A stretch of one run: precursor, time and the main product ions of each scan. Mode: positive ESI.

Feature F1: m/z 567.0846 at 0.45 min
mass: [203.0526, 224.9777, 242.9790, 266.9758, 278.9760, 284.9865, 296.9864, 345.0076, 365.1060, 381.0786]
intensity: [10, 38, 15, 44, 11, 100, 25, 15, 51, 13]

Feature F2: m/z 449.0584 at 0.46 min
mass: [166.9601, 180.9750, 192.9752, 203.0529, 210.9855, 226.9813, 283.0067, 365.1058, 381.0797, 403.0504]
intensity: [90, 78, 31, 29, 25, 38, 43, 100, 69, 30]

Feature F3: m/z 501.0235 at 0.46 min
mass: [158.9225, 172.9080, 203.0533, 218.9328, 236.9316, 245.0508, 274.9395, 278.9424, 365.1058, 381.0809]
intensity: [23, 21, 22, 22, 33, 31, 19, 24, 100, 14]

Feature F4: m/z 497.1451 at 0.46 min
mass: [173.0414, 215.0517, 227.0523, 229.0048, 239.0520, 245.0490, 275.0736, 317.0831, 335.0946, 497.1484]
intensity: [10, 100, 19, 6, 7, 23, 11, 16, 8, 10]

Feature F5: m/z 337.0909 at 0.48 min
mass: [145.0348, 155.0192, 180.9751, 185.0296, 190.9863, 217.0197, 217.0515, 245.0505, 291.0045, 337.0900]
intensity: [8, 9, 9, 8, 11, 37, 21, 10, 17, 100]

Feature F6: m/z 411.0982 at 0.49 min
mass: [143.0190, 155.0190, 167.0191, 185.0296, 197.0296, 227.0403, 245.0507, 263.0613, 275.0612, 305.0719]
intensity: [14, 10, 7, 14, 7, 8, 100, 7, 11, 7]

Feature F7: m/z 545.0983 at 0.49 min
mass: [201.0072, 219.0179, 243.0178, 245.0508, 261.0284, 263.0075, 279.0390, 321.0497, 365.0980, 527.0923]
intensity: [36, 29, 28, 53, 100, 27, 26, 26, 34, 50]

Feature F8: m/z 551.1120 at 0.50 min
mass: [165.0014, 203.0530, 208.9727, 251.0005, 268.9865, 269.0119, 281.0120, 299.0225, 329.0338, 365.1059]
intensity: [14, 10, 12, 17, 10, 100, 39, 12, 14, 54]

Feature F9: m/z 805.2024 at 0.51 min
mass: [180.9750, 198.9860, 240.9961, 245.0509, 259.0058, 283.0043, 301.0140, 319.0177, 365.1050, 463.0677]
intensity: [16, 55, 49, 9, 11, 24, 62, 13, 35, 100]

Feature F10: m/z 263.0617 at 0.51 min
mass: [119.0193, 143.0191, 150.9915, 155.0190, 161.0297, 173.0297, 191.0403, 203.0403, 230.9666, 263.0612]
intensity: [8, 100, 12, 9, 81, 25, 9, 47, 8, 31]

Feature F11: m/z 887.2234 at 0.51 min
mass: [158.9966, 201.0075, 219.0184, 243.0177, 261.0286, 263.0070, 279.0400, 321.0508, 527.0929, 545.1025]
intensity: [16, 24, 16, 22, 100, 21, 23, 23, 93, 52]

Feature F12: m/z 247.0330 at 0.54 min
mass: [101.0089, 103.0246, 119.0193, 143.0192, 157.0348, 159.0140, 161.0297, 177.0245, 218.9835, 232.9993]
intensity: [25, 43, 76, 32, 31, 47, 100, 40, 23, 78]

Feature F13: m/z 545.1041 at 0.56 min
mass: [158.9968, 170.9966, 201.0071, 219.0181, 243.0178, 261.0284, 263.0076, 279.0392, 321.0493, 527.0927]
intensity: [23, 21, 32, 25, 30, 100, 24, 23, 29, 44]

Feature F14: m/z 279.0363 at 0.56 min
mass: [98.9759, 116.9863, 158.9967, 177.0073, 228.9334, 232.9992, 242.9490, 246.9440, 260.9597, 264.9546]
intensity: [63, 35, 62, 35, 28, 59, 41, 70, 100, 22]

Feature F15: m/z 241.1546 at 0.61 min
mass: [98.9759, 116.9863, 134.9967, 140.0020, 158.0126, 158.9965, 176.0236, 177.0072, 195.0179, 241.1548]
intensity: [75, 60, 35, 15, 23, 9, 2, 37, 7, 100]

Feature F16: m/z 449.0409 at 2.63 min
mass: [205.9659, 251.9717, 269.9829, 275.9726, 313.7391, 343.9983, 362.0081, 390.0045, 408.0139, 426.0248]
intensity: [14, 36, 19, 22, 11, 30, 15, 19, 44, 100]

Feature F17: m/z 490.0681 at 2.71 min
mass: [205.9664, 234.9700, 251.9710, 269.9811, 275.9713, 325.9865, 343.9980, 390.0037, 408.0152, 426.0256]
intensity: [18, 15, 36, 30, 40, 14, 38, 20, 47, 100]

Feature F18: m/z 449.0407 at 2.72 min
mass: [205.9659, 251.9722, 269.9827, 275.9715, 325.9870, 343.9967, 362.0065, 390.0036, 408.0147, 426.0247]
intensity: [17, 28, 18, 24, 18, 22, 12, 16, 56, 100]

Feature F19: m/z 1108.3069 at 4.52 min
mass: [139.0392, 147.0443, 163.0390, 247.0600, 259.0614, 273.0751, 301.0705, 375.0869, 393.0985, 403.0807]
intensity: [22, 42, 100, 20, 35, 55, 55, 67, 51, 21]

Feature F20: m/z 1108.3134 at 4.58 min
mass: [147.0443, 163.0392, 247.0601, 259.0608, 273.0759, 301.0709, 375.0872, 377.1046, 393.0972, 403.0817]
intensity: [47, 100, 22, 31, 53, 58, 59, 19, 54, 25]

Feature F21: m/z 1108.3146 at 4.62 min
mass: [147.0442, 163.0391, 247.0603, 259.0609, 273.0758, 301.0708, 375.0868, 377.1051, 393.0970, 403.0818]
intensity: [49, 100, 27, 41, 60, 58, 66, 25, 70, 25]

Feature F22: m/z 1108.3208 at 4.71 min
mass: [147.0442, 163.0390, 247.0601, 257.0807, 259.0601, 273.0756, 301.0712, 375.0869, 393.0969, 403.0815]
intensity: [51, 100, 25, 22, 33, 65, 53, 65, 56, 23]

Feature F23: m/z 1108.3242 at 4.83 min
mass: [147.0443, 163.0392, 247.0603, 257.0814, 259.0606, 273.0760, 301.0707, 375.0864, 377.1037, 393.0973]
intensity: [58, 100, 25, 28, 23, 82, 32, 55, 30, 61]

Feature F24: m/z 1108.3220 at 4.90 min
mass: [147.0442, 163.0391, 231.0647, 247.0602, 257.0809, 273.0759, 301.0706, 375.0866, 377.1021, 393.0968]
intensity: [51, 100, 21, 24, 29, 69, 27, 48, 21, 41]

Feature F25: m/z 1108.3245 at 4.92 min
mass: [147.0442, 163.0392, 231.0655, 247.0603, 257.0814, 273.0756, 301.0697, 375.0859, 393.0970, 403.0800]
intensity: [59, 100, 22, 22, 32, 75, 30, 45, 60, 24]

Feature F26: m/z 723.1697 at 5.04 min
mass: [241.0497, 313.7565, 357.0767, 375.0868, 401.0638, 419.0783, 443.0766, 461.0874, 527.1340, 571.1295]
intensity: [26, 13, 25, 93, 12, 27, 17, 100, 27, 15]

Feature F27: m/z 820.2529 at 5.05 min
mass: [131.0494, 147.0442, 149.0599, 163.0392, 257.0811, 259.0605, 273.0756, 285.0757, 301.0716, 361.0715]
intensity: [39, 100, 30, 65, 60, 34, 36, 29, 28, 33]

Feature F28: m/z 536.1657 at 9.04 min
mass: [91.0579, 149.0450, 167.0555, 239.0956, 281.0512, 283.0297, 299.0619, 344.9765, 359.0292, 415.0372]
intensity: [11, 20, 21, 6, 20, 6, 100, 14, 10, 11]

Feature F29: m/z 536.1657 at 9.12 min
mass: [91.0579, 149.0450, 167.0555, 239.0950, 281.0512, 283.0305, 299.0618, 344.9772, 359.0280, 415.0370]
intensity: [11, 22, 21, 8, 20, 6, 100, 15, 7, 14]

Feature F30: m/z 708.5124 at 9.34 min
mass: [313.0761, 313.1172, 313.1471, 327.0787, 383.1407, 439.2034, 495.2661, 551.3291, 607.3912, 663.4527]
intensity: [18, 11, 11, 14, 26, 62, 100, 49, 56, 41]

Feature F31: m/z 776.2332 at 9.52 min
mass: [91.0579, 167.0555, 223.0638, 225.0431, 285.0098, 299.0618, 355.0702, 359.0287, 371.1016, 429.0903]
intensity: [64, 23, 34, 23, 50, 86, 100, 59, 33, 24]

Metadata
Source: Psychotria insularum
MS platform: Q Exactive
Preparation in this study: Samples incubated with metal mix (500 uM or 1 mM iron) and analysed by LC-MS/MS on a Q Exactive.
Dose: 1 mM
Material: leaf extract
Treatment: metal mix with iron, 1 mM
Dataset: 10142020 Fe binding compounds
MassIVE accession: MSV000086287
